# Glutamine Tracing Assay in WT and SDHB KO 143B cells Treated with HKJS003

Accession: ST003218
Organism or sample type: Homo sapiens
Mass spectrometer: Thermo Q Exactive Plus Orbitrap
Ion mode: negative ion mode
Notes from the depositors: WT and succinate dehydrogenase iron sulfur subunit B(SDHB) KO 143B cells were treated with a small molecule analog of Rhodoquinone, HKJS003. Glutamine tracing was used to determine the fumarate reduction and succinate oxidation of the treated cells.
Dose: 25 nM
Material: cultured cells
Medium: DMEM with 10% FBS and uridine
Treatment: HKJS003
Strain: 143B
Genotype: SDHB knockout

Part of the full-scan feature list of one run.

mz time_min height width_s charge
97.003 10.29 6.0e4 6 -
264.100 10.29 5.7e4 12 -
117.045 10.29 5.6e4 13 -
99.044 10.29 5.4e4 16 -
227.068 10.29 4.8e4 12 -
99.008 10.29 4.8e4 39 -
127.039 10.29 4.8e4 6 -
489.077 10.29 6.7e4 9 -
403.009 10.31 2.9e5 12 1
275.089 10.31 5.7e4 9 -
285.911 10.31 5.0e4 12 -
281.102 10.34 6.3e4 9 -
226.942 10.34 5.6e4 15 -
284.911 10.34 3.4e5 18 -
286.119 10.36 1.8e5 9 -
287.116 10.36 1.2e5 9 -
103.998 10.36 7.6e4 31 -
130.094 10.36 5.5e4 36 -
220.900 10.36 6.0e4 26 -
238.910 10.38 7.3e4 26 -
85.998 10.38 5.0e4 25 -
275.872 10.41 1.0e5 48 -
336.888 10.41 1.0e5 28 -
234.914 10.41 7.9e4 37 -
76.003 10.43 1.6e5 10 -
117.019 10.43 1.5e5 6 -
115.014 10.43 1.1e5 10 -
136.949 10.43 6.7e4 20 -
115.050 10.43 5.8e4 15 -
130.050 10.43 5.5e4 23 -
129.031 10.43 5.5e4 19 -
197.083 10.43 5.1e4 7 -
126.019 10.43 5.1e4 12 -
271.058 10.44 1.5e5 10 -
388.994 10.44 7.8e4 11 1
80.010 10.46 6.7e4 103 -
199.097 10.46 5.2e4 25 -
252.924 10.46 9.9e4 26 -
273.883 10.48 1.2e5 29 1
352.850 10.48 1.1e5 38 -
350.861 10.48 8.9e4 24 -
196.909 10.48 6.4e4 28 -
224.916 10.48 5.4e4 19 -
93.000 10.48 5.2e4 22 -
168.980 10.51 2.7e5 13 -
117.019 10.51 1.6e5 6 -
107.037 10.51 9.0e4 10 -
155.045 10.51 6.4e4 10 -
141.030 10.51 6.4e4 13 -
259.095 10.51 4.9e4 4 -
222.078 10.51 4.8e4 4 -
648.135 10.51 5.5e4 23 -
192.911 10.53 2.0e5 36 -
118.950 10.53 1.7e5 75 -
146.045 10.53 1.2e5 12 -
158.943 10.53 1.1e5 29 -
234.872 10.53 6.2e4 38 -
276.895 10.53 6.2e4 25 -
196.928 10.53 5.9e4 23 -
90.932 10.53 5.5e4 26 -
260.893 10.53 5.3e4 23 -
116.042 10.53 5.0e4 39 -
217.854 10.53 4.5e4 12 -
274.881 10.53 4.7e4 29 -
216.853 10.55 2.3e5 29 -
196.903 10.55 1.3e5 34 -
338.067 10.55 1.0e5 11 -
74.992 10.55 7.2e4 16 -
213.149 10.55 5.2e4 36 -
649.132 10.55 5.0e4 23 1
295.831 10.55 4.6e4 23 -
294.831 10.58 1.2e5 25 -
180.989 10.60 5.1e4 12 -
148.062 10.60 4.6e4 6 -
136.961 10.63 1.0e5 33 -
236.023 10.65 3.3e5 10 1
88.987 10.65 1.2e5 26 -
240.037 10.65 6.1e4 9 -
118.932 10.65 4.6e4 13 -
166.974 10.68 2.9e5 12 -
266.901 10.68 2.8e5 10 -
153.091 10.68 6.3e4 80 -
217.854 10.68 4.8e4 6 -
196.885 10.68 4.5e4 13 -
244.952 10.68 6.9e4 9 -
275.089 10.72 1.9e5 10 1
155.035 10.72 8.4e4 23 -
172.051 10.72 6.6e4 12 -
218.104 10.72 6.2e4 35 -
132.039 10.72 5.7e4 25 -
188.094 10.72 5.7e4 16 -
285.123 10.72 5.4e4 7 -
133.065 10.72 5.3e4 44 -
136.040 10.72 5.1e4 17 -
118.004 10.72 4.8e4 7 -
408.007 10.72 4.6e4 7 -
90.026 10.75 6.7e4 29 -
286.119 10.75 5.2e4 10 -
638.145 10.77 8.7e4 13 -
677.099 10.77 7.4e4 15 -
680.092 10.77 7.3e4 13 1
262.076 10.77 5.7e4 10 -
243.062 10.77 5.7e4 10 -
309.581 10.77 5.2e4 12 -
259.013 10.77 5.0e4 23 -
613.144 10.78 2.2e5 10 -
307.578 10.80 2.9e5 10 -
678.097 10.80 1.4e5 13 -
310.085 10.80 1.1e5 12 -
639.142 10.80 8.9e4 13 1
267.087 10.80 4.8e4 13 -
620.171 10.80 2.9e5 10 -
672.083 10.80 1.6e5 13 -
679.095 10.80 1.4e5 13 -
644.159 10.80 5.3e4 13 1
633.128 10.80 4.8e4 13 1
673.080 10.82 2.6e5 13 -
615.155 10.82 2.5e5 10 -
614.157 10.82 2.3e5 10 -
674.078 10.82 2.3e5 13 1
308.076 10.82 2.1e5 10 2
305.069 10.82 1.5e5 10 2
138.970 10.82 9.7e4 35 -
667.066 10.82 9.0e4 15 -
248.054 10.82 7.1e4 12 -
715.129 10.82 5.5e4 7 -
306.574 10.82 5.3e4 10 -
266.090 10.82 4.7e4 12 -
668.064 10.83 1.1e5 15 -
669.062 10.83 9.8e4 13 1
346.983 10.83 5.8e4 9 -
229.046 10.85 3.2e5 10 1
310.584 10.85 1.5e5 10 2
252.068 10.85 1.3e5 10 -
273.002 10.85 1.2e5 11 -
133.065 10.85 5.7e4 12 -
84.019 10.85 5.7e4 15 -
187.097 10.85 4.9e4 10 -
714.131 10.85 4.5e4 7 -
251.071 10.85 9.1e4 10 1
409.061 10.85 5.5e4 15 -
137.046 10.87 7.4e4 29 -
404.044 10.87 6.7e4 13 -
374.943 10.87 6.2e4 9 -
190.062 10.87 5.9e4 19 -
155.070 10.87 4.8e4 35 -
345.025 10.87 1.1e5 7 -
174.937 10.89 2.0e5 9 -
194.936 10.89 1.6e5 12 -
117.020 10.89 1.5e5 7 -
216.919 10.89 1.2e5 13 -
83.013 10.89 5.7e4 49 -
254.904 10.89 5.1e4 10 -
123.030 10.89 5.0e4 16 -
117.068 10.89 4.7e4 17 -
200.173 10.89 4.7e4 13 -
196.885 10.92 2.9e5 9 -
216.909 10.92 2.4e5 10 -
98.955 10.92 2.2e5 12 -
118.941 10.92 1.8e5 13 -
251.962 10.92 9.5e4 16 -
372.985 10.92 8.6e4 9 -
170.046 10.92 6.1e4 7 -
87.019 10.92 6.0e4 47 -
158.054 10.92 5.8e4 6 -
505.932 10.92 5.3e4 16 -
140.071 10.92 4.7e4 10 -
195.023 10.94 7.6e4 9 -
144.110 10.94 6.9e4 74 -
296.820 10.94 5.5e4 7 -
259.840 10.94 5.5e4 6 -
125.023 10.94 4.7e4 6 -
402.995 10.95 1.7e5 14 1
353.900 10.95 8.0e4 7 1
357.913 10.95 7.6e4 7 1
504.930 10.97 1.9e5 13 -
184.954 10.97 1.7e5 20 -
117.019 10.97 1.3e5 4 -
74.992 10.97 9.0e4 28 -
191.010 10.97 8.0e4 10 -
79.029 10.97 6.6e4 17 -
602.917 10.97 6.1e4 17 -
96.044 10.97 5.4e4 12 -
300.011 10.97 4.5e4 39 -
197.037 10.99 1.2e5 23 -
186.961 10.99 1.1e5 20 -
372.971 10.99 9.5e4 29 -
187.964 10.99 7.3e4 20 -
504.945 10.99 6.6e4 26 -
290.968 10.99 6.2e4 10 -
294.959 11.00 8.3e4 19 1
131.025 11.02 2.6e5 15 -
294.994 11.02 2.0e5 38 -
299.007 11.02 2.0e5 36 -
89.014 11.02 8.8e4 16 -
127.039 11.02 5.1e4 9 -
213.149 11.02 5.0e4 7 -
134.061 11.02 4.7e4 16 -
132.028 11.04 3.3e5 13 -
112.011 11.04 2.7e5 19 -
130.022 11.04 1.7e5 13 -
87.035 11.04 1.6e5 13 -
86.032 11.04 1.4e5 12 -
451.973 11.04 8.0e4 13 1
90.018 11.04 7.3e4 22 -
293.998 11.04 5.5e4 36 -
187.097 11.04 5.2e4 31 -
198.040 11.06 5.8e4 13 -
376.984 11.09 9.3e4 26 -
290.945 11.09 8.7e4 17 -
191.012 11.09 8.0e4 12 -
298.004 11.09 6.1e4 36 -
297.000 11.09 7.1e4 38 -
188.057 11.11 1.9e5 10 -
166.061 11.11 1.8e5 15 -
174.066 11.11 1.7e5 13 -
156.056 11.11 1.5e5 10 -
170.046 11.11 1.1e5 7 -
217.073 11.11 1.0e5 10 -
212.057 11.11 9.1e4 7 -
187.073 11.11 6.7e4 7 -
167.057 11.11 6.4e4 9 -
252.100 11.11 6.2e4 9 -
174.041 11.11 5.9e4 6 -
201.089 11.11 5.5e4 7 -
218.104 11.11 5.3e4 10 -
95.060 11.11 5.2e4 9 -
237.089 11.12 1.0e5 13 -
246.100 11.12 6.3e4 19 -
238.073 11.12 4.6e4 6 -
258.100 11.12 4.5e4 9 -
161.046 11.14 3.4e5 12 -
177.077 11.14 3.4e5 13 -
125.035 11.14 3.3e5 12 -
116.024 11.14 3.3e5 12 -
173.083 11.14 3.2e5 10 -
216.089 11.14 3.0e5 10 -
158.046 11.14 2.7e5 9 -
184.062 11.14 2.6e5 13 -
214.073 11.14 2.6e5 12 -
164.046 11.14 2.5e5 10 -
117.020 11.14 2.4e5 7 -
138.066 11.14 2.4e5 19 -
123.019 11.14 2.3e5 12 -
210.078 11.14 2.3e5 12 -
201.078 11.14 2.3e5 15 -
120.019 11.14 2.2e5 9 -
190.073 11.14 2.2e5 13 -
76.003 11.14 2.1e5 9 -
228.089 11.14 2.1e5 7 -
183.067 11.14 2.1e5 13 -
150.030 11.14 2.0e5 10 -
339.992 11.14 2.0e5 20 1
108.056 11.14 2.0e5 13 -
138.030 11.14 1.9e5 10 -
191.057 11.14 1.9e5 12 -
225.089 11.14 1.9e5 13 -
134.071 11.14 1.8e5 13 -
213.089 11.14 1.8e5 15 -
160.062 11.14 1.8e5 10 -
135.030 11.14 1.8e5 13 -
178.061 11.14 1.8e5 10 -
161.082 11.14 1.7e5 10 -
140.046 11.14 1.7e5 9 -
159.030 11.14 1.7e5 9 -
151.050 11.14 1.6e5 12 -
165.077 11.14 1.6e5 9 -
205.073 11.14 1.6e5 12 -
96.055 11.14 1.6e5 13 -
200.057 11.14 1.6e5 9 -
174.078 11.14 1.6e5 13 -
196.062 11.14 1.5e5 13 -
203.093 11.14 1.5e5 10 -
147.030 11.14 1.5e5 12 -
204.088 11.14 1.5e5 9 -
200.094 11.14 1.5e5 13 -
162.078 11.14 1.5e5 12 -
158.035 11.14 1.5e5 10 -
212.094 11.14 1.4e5 13 -
199.062 11.14 1.4e5 12 -
191.093 11.14 1.4e5 13 -
169.051 11.14 1.3e5 13 -
243.100 11.14 1.3e5 7 -
241.084 11.14 1.3e5 7 -
142.040 11.14 1.3e5 7 -
232.084 11.14 1.3e5 7 -
203.057 11.14 1.3e5 10 -
172.051 11.14 1.3e5 10 -
158.071 11.14 1.3e5 15 -
176.046 11.14 1.2e5 15 -
164.082 11.14 1.2e5 10 -
226.073 11.14 1.2e5 10 -
89.013 11.14 1.2e5 13 -
199.073 11.14 1.2e5 12 -
104.024 11.14 1.2e5 7 -
211.073 11.14 1.2e5 13 -
137.046 11.14 1.1e5 9 -
155.035 11.14 1.1e5 10 -
135.067 11.14 1.1e5 38 -
115.029 11.14 1.1e5 12 -
267.100 11.14 1.1e5 3 -
176.057 11.14 1.1e5 12 -
177.041 11.14 1.1e5 9 -
185.046 11.14 1.1e5 7 -
182.046 11.14 1.0e5 10 -
149.035 11.14 9.9e4 13 -
162.030 11.14 9.9e4 10 -
223.074 11.14 9.9e4 6 -
240.089 11.14 9.8e4 9 -
123.030 11.14 9.8e4 10 -
141.030 11.14 9.7e4 10 -
219.088 11.14 9.6e4 9 -
143.036 11.14 9.0e4 10 -
84.019 11.14 8.8e4 9 -
244.084 11.14 8.0e4 8 -
230.068 11.14 8.0e4 9 -
195.041 11.14 8.0e4 6 -
115.050 11.14 8.0e4 12 -
220.084 11.14 7.9e4 6 -
146.046 11.14 7.9e4 7 -
218.068 11.14 7.8e4 12 -
224.094 11.14 7.8e4 10 -
215.093 11.14 7.6e4 13 -
117.045 11.14 7.4e4 10 -
155.045 11.14 7.3e4 13 -
234.099 11.14 7.2e4 4 -
251.105 11.14 7.2e4 6 -
257.116 11.14 7.1e4 9 -
189.041 11.14 7.0e4 9 -
97.003 11.14 7.0e4 9 -
136.961 11.14 6.9e4 86 -
119.035 11.14 6.3e4 6 -
126.019 11.14 6.3e4 12 -
227.068 11.14 6.0e4 9 -
259.095 11.14 5.9e4 10 -
253.084 11.14 5.9e4 19 -
217.084 11.14 5.6e4 7 -
242.068 11.14 5.5e4 4 -
271.095 11.14 5.5e4 4 -
137.071 11.14 5.4e4 7 -
153.066 11.14 5.3e4 10 -
206.068 11.14 5.2e4 7 -
244.120 11.14 5.0e4 4 -
254.105 11.14 4.9e4 7 -
229.073 11.14 4.8e4 7 -
72.992 11.14 4.6e4 9 -
94.003 11.16 1.9e5 10 -
168.990 11.16 1.0e5 16 -
79.029 11.16 7.5e4 10 -
97.028 11.16 6.3e4 81 -
139.014 11.16 4.8e4 9 -
480.931 11.16 4.5e4 31 -
360.971 11.18 2.7e5 24 1
99.044 11.18 5.8e4 71 -
136.990 11.18 4.9e4 6 -
458.949 11.19 7.7e4 25 1
117.019 11.21 1.3e5 9 -
398.956 11.21 7.2e4 19 -
335.052 11.21 6.3e4 4 -
604.071 11.21 5.1e4 13 -
481.978 11.24 9.7e4 17 -
482.975 11.26 2.6e5 15 -
101.034 11.26 5.8e4 13 -
198.917 11.26 4.7e4 7 -
90.026 11.28 7.6e4 39 -
169.086 11.28 6.3e4 9 -
136.023 11.28 5.6e4 9 -
93.000 11.28 5.5e4 41 -
159.893 11.28 4.9e4 7 -
155.070 11.28 4.8e4 10 -
369.000 11.31 1.4e5 19 -
206.163 11.31 5.6e4 20 -
99.008 11.31 5.4e4 12 -
136.039 11.31 5.0e4 32 -
116.042 11.33 6.1e4 22 -
218.104 11.33 5.7e4 6 -
219.175 11.33 4.8e4 15 -
87.039 11.33 4.7e4 19 -
112.936 11.33 4.5e4 6 -
117.019 11.35 1.3e5 12 -
118.004 11.35 7.1e4 20 -
117.045 11.35 6.9e4 17 -
213.149 11.35 6.0e4 41 -
158.054 11.35 5.8e4 29 -
141.066 11.35 5.4e4 13 -
234.914 11.35 5.1e4 16 -
84.019 11.38 7.3e4 19 -
118.932 11.38 6.6e4 68 -
97.003 11.38 6.3e4 9 -
142.050 11.38 6.2e4 48 -
198.040 11.38 5.6e4 7 -
282.111 11.38 5.4e4 38 -
144.019 11.38 5.3e4 6 -
130.050 11.38 4.9e4 7 -
172.070 11.40 6.8e4 39 -
154.946 11.40 5.7e4 10 -
174.012 11.40 5.2e4 10 -
178.073 11.40 5.2e4 12 -
192.077 11.40 4.8e4 16 -
131.081 11.43 2.3e5 19 -
